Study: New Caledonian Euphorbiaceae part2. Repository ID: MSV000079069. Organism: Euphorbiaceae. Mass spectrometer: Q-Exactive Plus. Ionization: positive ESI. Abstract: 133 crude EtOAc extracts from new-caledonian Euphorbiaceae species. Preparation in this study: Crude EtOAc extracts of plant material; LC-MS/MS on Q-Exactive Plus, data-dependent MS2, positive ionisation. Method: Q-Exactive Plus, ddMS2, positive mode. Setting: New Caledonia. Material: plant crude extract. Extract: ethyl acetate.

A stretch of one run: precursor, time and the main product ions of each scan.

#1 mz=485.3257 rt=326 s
95.086 (402), 119.086 (300), 121.101 (251), 149.132 (306), 161.096 (256), 175.148 (235), 187.148 (382), 189.164 (233), 403.298 (293), 421.311 (654), 449.305 (327), 467.315 (999), 468.317 (231), 485.323 (229)

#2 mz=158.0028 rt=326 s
55.935 (71), 74.938 (166), 76.933 (61), 78.997 (180), 92.948 (49), 97.008 (321), 102.092 (49), 106.992 (900), 115.964 (426), 117.960 (175), 125.003 (999), 128.951 (75), 133.975 (86), 135.945 (41)

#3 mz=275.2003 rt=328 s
79.055 (270), 81.070 (606), 91.055 (524), 93.070 (343), 95.086 (308), 105.070 (866), 107.086 (287), 119.086 (868), 131.086 (280), 133.101 (999), 147.117 (633), 159.117 (283), 219.175 (380), 275.200 (868)

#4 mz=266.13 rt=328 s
67.055 (12), 81.070 (13), 95.086 (10), 174.067 (999), 175.071 (208)

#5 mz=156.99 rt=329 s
64.950 (10), 72.938 (11), 74.938 (301), 78.998 (59), 92.948 (91), 97.008 (104), 106.992 (289), 110.071 (15), 115.964 (999), 116.973 (22), 125.003 (338), 133.975 (173), 156.990 (14)

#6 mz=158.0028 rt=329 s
55.935 (68), 74.938 (192), 76.933 (68), 78.997 (171), 92.948 (59), 97.008 (311), 102.092 (58), 106.992 (922), 115.964 (521), 117.960 (218), 125.003 (999), 128.951 (76), 133.975 (82), 135.970 (43)

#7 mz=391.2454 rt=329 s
57.071 (132), 71.086 (132), 149.023 (999), 181.049 (300), 195.065 (254), 196.073 (546), 197.080 (220), 247.096 (385), 275.091 (180), 317.101 (136), 349.127 (84), 359.112 (211), 359.162 (162), 391.245 (430)

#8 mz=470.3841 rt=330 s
60.045 (999), 67.055 (80), 69.070 (93), 74.061 (83), 81.070 (146), 83.086 (75), 93.070 (68), 95.086 (204), 109.101 (128), 121.101 (82), 198.149 (254), 216.159 (484), 280.263 (178), 298.274 (92)

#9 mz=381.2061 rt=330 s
81.070 (206), 91.055 (457), 105.070 (999), 107.086 (267), 109.101 (174), 123.044 (184), 133.101 (269), 135.044 (212), 161.060 (755), 175.075 (651), 189.091 (249), 225.091 (220), 227.107 (270), 265.122 (797)

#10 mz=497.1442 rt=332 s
220.074 (59), 355.117 (179), 381.099 (270), 390.073 (44), 399.107 (942), 400.110 (67), 419.072 (50), 423.105 (225), 451.101 (59), 465.117 (999), 466.120 (68), 483.128 (570), 484.130 (70), 497.142 (125)

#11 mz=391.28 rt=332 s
57.071 (148), 71.086 (120), 149.023 (999), 177.055 (117), 181.049 (393), 195.065 (297), 196.073 (696), 197.080 (331), 247.096 (401), 275.091 (302), 307.118 (125), 317.101 (193), 349.128 (107), 359.112 (253)

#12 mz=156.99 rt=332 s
72.938 (12), 74.938 (306), 78.998 (56), 92.948 (95), 97.008 (101), 102.092 (10), 106.992 (270), 110.072 (17), 115.964 (999), 116.973 (23), 125.003 (310), 133.975 (173), 156.990 (15)

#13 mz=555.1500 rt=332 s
425.086 (127), 426.089 (48), 481.113 (66), 491.097 (331), 492.100 (169), 509.108 (999), 510.111 (506), 511.113 (51), 513.139 (106), 514.142 (55), 523.123 (63), 524.125 (41), 541.134 (206), 542.137 (108)

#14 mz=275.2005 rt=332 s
55.055 (285), 67.055 (430), 79.055 (475), 81.070 (347), 91.055 (449), 93.070 (376), 105.070 (670), 107.086 (546), 109.102 (339), 119.086 (669), 133.101 (796), 147.117 (592), 149.096 (999), 275.200 (656)

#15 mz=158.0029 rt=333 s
55.935 (59), 74.938 (197), 76.933 (68), 78.998 (179), 92.949 (60), 97.008 (319), 102.092 (55), 106.992 (930), 115.964 (500), 117.960 (215), 125.003 (999), 128.951 (73), 133.975 (84), 135.945 (39)

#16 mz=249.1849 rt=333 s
69.070 (76), 95.086 (65), 107.086 (62), 109.101 (71), 119.086 (97), 133.101 (73), 147.117 (134), 153.091 (100), 165.091 (67), 189.164 (108), 193.123 (70), 203.180 (179), 231.174 (103), 249.185 (999)

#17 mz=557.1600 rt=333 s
426.090 (98), 427.094 (33), 468.100 (29), 482.116 (69), 492.100 (260), 493.102 (88), 509.108 (100), 510.111 (999), 511.113 (349), 514.142 (117), 515.145 (37), 524.126 (59), 542.137 (195), 543.140 (76)

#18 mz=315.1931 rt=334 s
60.045 (611), 61.028 (383), 108.077 (413), 109.101 (639), 121.101 (633), 187.112 (664), 191.087 (537), 230.044 (684), 315.193 (999)

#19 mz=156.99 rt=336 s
74.938 (302), 78.998 (55), 92.949 (95), 97.008 (93), 102.092 (10), 106.993 (266), 110.072 (15), 115.965 (999), 116.973 (19), 125.003 (278), 133.975 (171), 156.991 (16)

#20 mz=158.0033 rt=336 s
55.935 (61), 74.938 (187), 76.934 (76), 78.998 (170), 92.949 (58), 97.008 (305), 102.092 (55), 106.992 (881), 115.964 (502), 117.960 (212), 125.003 (999), 128.951 (71), 133.975 (87), 135.970 (35)

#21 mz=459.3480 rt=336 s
81.070 (229), 95.086 (518), 107.086 (276), 109.102 (337), 119.086 (253), 121.102 (396), 135.117 (426), 147.117 (257), 149.132 (262), 163.148 (273), 189.165 (255), 191.180 (999), 423.326 (511), 459.348 (589)

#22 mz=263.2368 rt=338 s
67.055 (639), 81.070 (999), 83.086 (215), 93.070 (237), 95.086 (964), 107.086 (214), 109.101 (648), 121.101 (242), 123.117 (245), 133.101 (310), 147.117 (210), 161.132 (197), 245.226 (271), 263.236 (229)

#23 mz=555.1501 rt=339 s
425.086 (84), 463.104 (31), 491.097 (401), 492.100 (51), 509.108 (999), 510.111 (139)

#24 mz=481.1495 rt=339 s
65.985 (27), 95.086 (11), 406.106 (31), 407.113 (71), 418.105 (27), 419.074 (15), 421.127 (44), 434.099 (243), 435.105 (94), 449.123 (999), 450.069 (12), 450.127 (159), 453.154 (43), 481.150 (125)

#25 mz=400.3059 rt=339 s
64.094 (113), 70.066 (90), 81.070 (127), 84.045 (97), 95.086 (115), 98.060 (999), 112.076 (114), 116.071 (135), 128.071 (312), 146.081 (131), 334.274 (178), 352.285 (135), 364.285 (107), 382.295 (347)

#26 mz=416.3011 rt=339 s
67.055 (180), 69.034 (154), 69.071 (184), 72.045 (199), 81.070 (219), 83.086 (127), 86.061 (125), 95.086 (210), 98.060 (157), 99.044 (390), 114.055 (265), 121.102 (155), 144.066 (213), 381.287 (999)

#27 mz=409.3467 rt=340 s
81.070 (633), 95.086 (999), 107.086 (587), 109.101 (725), 119.086 (359), 121.101 (706), 123.117 (413), 133.101 (425), 135.117 (509), 147.117 (378), 149.132 (398), 161.133 (369), 173.133 (341), 187.148 (364)

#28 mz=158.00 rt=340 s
55.935 (59), 74.938 (207), 76.934 (72), 78.998 (173), 92.948 (61), 97.008 (309), 102.092 (63), 106.992 (894), 115.964 (548), 117.960 (229), 125.003 (999), 128.951 (69), 133.975 (87), 135.970 (44)

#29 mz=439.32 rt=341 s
81.070 (412), 95.086 (999), 107.086 (627), 109.101 (571), 119.086 (312), 121.101 (584), 123.117 (259), 133.101 (321), 135.117 (371), 137.132 (334), 147.117 (315), 177.164 (252), 189.164 (433), 203.180 (357)

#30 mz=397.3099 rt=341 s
81.070 (201), 95.086 (380), 107.086 (211), 109.101 (255), 119.086 (162), 121.101 (327), 123.117 (160), 133.101 (263), 135.117 (280), 147.117 (794), 149.132 (158), 161.132 (999), 191.179 (217), 203.179 (179)
